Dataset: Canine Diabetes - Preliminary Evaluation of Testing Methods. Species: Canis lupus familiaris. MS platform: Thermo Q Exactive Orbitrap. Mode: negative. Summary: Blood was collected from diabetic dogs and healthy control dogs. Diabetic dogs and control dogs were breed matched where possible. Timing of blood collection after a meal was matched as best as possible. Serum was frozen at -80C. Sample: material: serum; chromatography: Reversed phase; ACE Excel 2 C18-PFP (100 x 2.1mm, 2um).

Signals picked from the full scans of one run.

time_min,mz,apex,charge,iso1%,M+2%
0.05,118.0160,8.9e6,-,-,-
0.05,136.0265,2.9e6,-,-,-
0.05,117.0208,2.1e6,-,-,-
0.05,112.0153,1.9e6,1,3,-
0.05,108.0315,1.1e6,-,-,-
0.05,135.0426,7.5e5,-,-,-
0.05,163.9083,1.4e6,-,-,-
0.05,165.9060,9.6e5,-,-,-
0.06,112.9857,1.5e7,-,-,-
0.06,106.0410,2.4e6,1,5,-
0.06,93.0204,1.2e6,-,-,-
0.06,82.9537,1.0e6,-,-,-
0.06,116.9286,1.2e7,-,-,-
0.06,144.9235,2.4e6,-,-,-
0.06,100.9335,1.9e6,-,-,-
0.06,180.9731,1.7e6,1,3,-
0.06,248.9605,1.5e6,1,4,-
0.06,117.9287,1.4e6,-,-,-
0.06,173.9262,1.2e6,-,-,-
0.06,129.9365,9.3e5,-,-,-
0.06,184.9160,8.6e5,-,-,-
0.07,190.9285,4.4e6,1,3,12
0.07,146.9387,2.4e6,-,-,-
0.07,132.8680,9.5e5,-,-,-
0.07,258.9157,8.6e5,1,6,23
0.07,187.9288,1.1e6,-,-,-
0.07,83.0247,1.6e6,-,-,-
0.08,88.0037,1.3e6,-,-,-
0.15,100.0037,1.1e6,1,4,1
0.20,85.0039,1.1e6,-,-,-
0.52,200.9652,2.5e6,-,-,-
0.52,110.9699,1.3e6,-,-,-
0.54,220.9394,1.2e6,-,-,-
0.55,88.9876,4.2e7,1,2,-
0.55,116.9829,4.1e6,-,-,-
0.56,160.8421,8.8e5,1,3,96
0.59,91.0032,5.9e6,-,-,-
0.59,306.9255,4.9e6,1,7,-
0.59,262.9356,2.9e6,-,-,-
0.60,164.9272,1.3e6,1,2,33
0.60,218.9458,4.3e6,1,4,-
0.60,434.8713,3.9e6,1,8,4
0.60,302.8983,3.2e6,1,6,-
0.60,146.9612,3.1e6,1,2,-
0.60,172.9404,2.0e6,1,3,-
0.60,432.8565,1.5e6,1,21,-
0.60,564.8300,1.2e6,1,11,-
0.60,346.8880,1.2e6,1,7,-
0.60,216.9301,7.4e5,1,5,-
0.61,174.9560,2.6e7,1,4,2
0.61,304.9140,1.0e7,1,6,-
0.62,178.9776,2.9e6,1,4,-
0.62,502.8599,1.1e6,1,9,5
0.62,206.9726,9.5e5,1,4,-
0.62,370.8860,8.5e5,1,5,-
0.62,372.9014,2.3e6,1,8,-
0.62,240.9279,1.5e6,1,4,-
0.62,242.9433,6.7e6,1,5,2
0.62,440.8888,1.9e6,1,9,-
0.62,508.8767,1.2e6,1,9,-
0.62,308.9157,1.0e6,1,5,-
0.63,200.9652,4.0e6,1,5,2
0.63,310.9310,3.9e6,1,6,-
0.63,110.9699,1.5e6,-,-,-
0.63,576.8645,7.7e5,1,12,-
0.63,378.9183,4.1e6,1,7,2
0.63,446.9056,2.5e6,1,9,-
0.63,156.9754,2.5e6,1,4,-
0.63,312.9429,8.8e5,1,8,-
0.63,514.8934,2.2e6,1,10,-
0.63,582.8811,1.7e6,1,9,8
0.64,650.8690,1.2e6,1,17,-
0.64,718.8562,8.8e5,-,-,-
0.64,786.8437,7.4e5,-,-,-
0.64,246.9450,1.5e6,1,6,-
0.65,314.9325,1.7e6,1,6,-
0.65,724.8730,2.4e6,1,13,4
0.65,792.8611,1.7e6,1,13,4
0.65,860.8496,1.1e6,1,11,-
0.65,248.9603,2.6e7,1,5,2
0.65,316.9477,2.1e7,1,6,2
0.65,384.9352,1.3e7,1,7,2
0.65,452.9228,1.0e7,1,8,3
0.65,520.9100,6.9e6,1,9,3
0.65,588.8975,5.4e6,1,10,4
0.65,656.8853,3.1e6,1,10,4
0.65,96.9598,2.0e6,-,-,-
0.65,254.9168,1.5e6,-,-,-
0.65,186.9294,1.1e6,-,-,-
0.65,322.9045,1.1e6,-,-,-
0.66,112.9856,7.0e7,1,2,1
0.66,180.9730,1.4e7,1,3,1
0.66,164.9474,1.1e6,-,-,-
0.66,442.8943,3.3e6,-,-,-
0.66,510.8818,2.4e6,-,-,-
0.66,578.8693,1.8e6,-,-,-
0.66,646.8567,1.1e6,-,-,-
0.66,444.8913,1.0e6,-,-,-
0.66,512.8786,8.9e5,1,11,-
0.66,238.9316,1.0e7,1,3,30
